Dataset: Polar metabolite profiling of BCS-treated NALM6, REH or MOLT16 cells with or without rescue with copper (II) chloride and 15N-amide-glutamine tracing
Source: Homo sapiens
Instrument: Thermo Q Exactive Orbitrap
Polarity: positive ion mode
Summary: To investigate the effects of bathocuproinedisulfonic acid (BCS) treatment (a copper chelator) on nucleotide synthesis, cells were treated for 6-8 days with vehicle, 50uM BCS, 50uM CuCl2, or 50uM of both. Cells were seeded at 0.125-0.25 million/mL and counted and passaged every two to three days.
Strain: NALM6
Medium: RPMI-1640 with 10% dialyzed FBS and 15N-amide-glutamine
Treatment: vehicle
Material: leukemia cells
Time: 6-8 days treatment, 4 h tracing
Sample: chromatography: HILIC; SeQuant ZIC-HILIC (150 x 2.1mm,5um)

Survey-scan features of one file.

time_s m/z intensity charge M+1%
354 87.093 9.1e4 - -
354 123.014 9.0e4 - -
354 294.115 7.4e4 - -
354 766.985 7.3e4 - -
354 811.599 7.3e4 - -
354 173.056 6.9e4 - -
354 180.146 6.9e4 - -
356 85.076 6.7e5 - -
356 336.022 6.7e5 - -
356 338.033 5.5e5 - -
356 98.071 5.3e5 - -
356 760.955 2.1e5 1 34
356 130.061 2.0e5 - -
356 535.092 1.8e5 - -
356 103.087 1.6e5 - -
356 369.000 1.1e5 - -
356 139.114 1.1e5 - -
356 812.611 1.0e5 - -
356 404.981 9.3e4 - -
356 502.244 9.0e4 - -
356 285.071 7.7e4 - -
356 780.964 6.9e4 - -
356 681.478 6.4e4 - -
357 339.025 3.4e5 - -
357 320.998 2.6e5 - -
357 377.164 1.4e5 - -
357 347.981 8.7e4 - -
357 396.197 6.2e4 - -
359 132.108 1.9e5 - -
359 321.014 1.2e5 - -
359 813.680 6.9e4 - -
359 664.455 6.1e4 - -
360 426.022 1.1e5 - -
360 169.019 1.0e5 - -
360 193.123 6.3e4 - -
360 160.133 6.2e4 - -
360 211.169 5.9e4 - -
360 328.108 5.9e4 - -
362 284.069 3.0e5 - -
362 168.005 8.0e4 - -
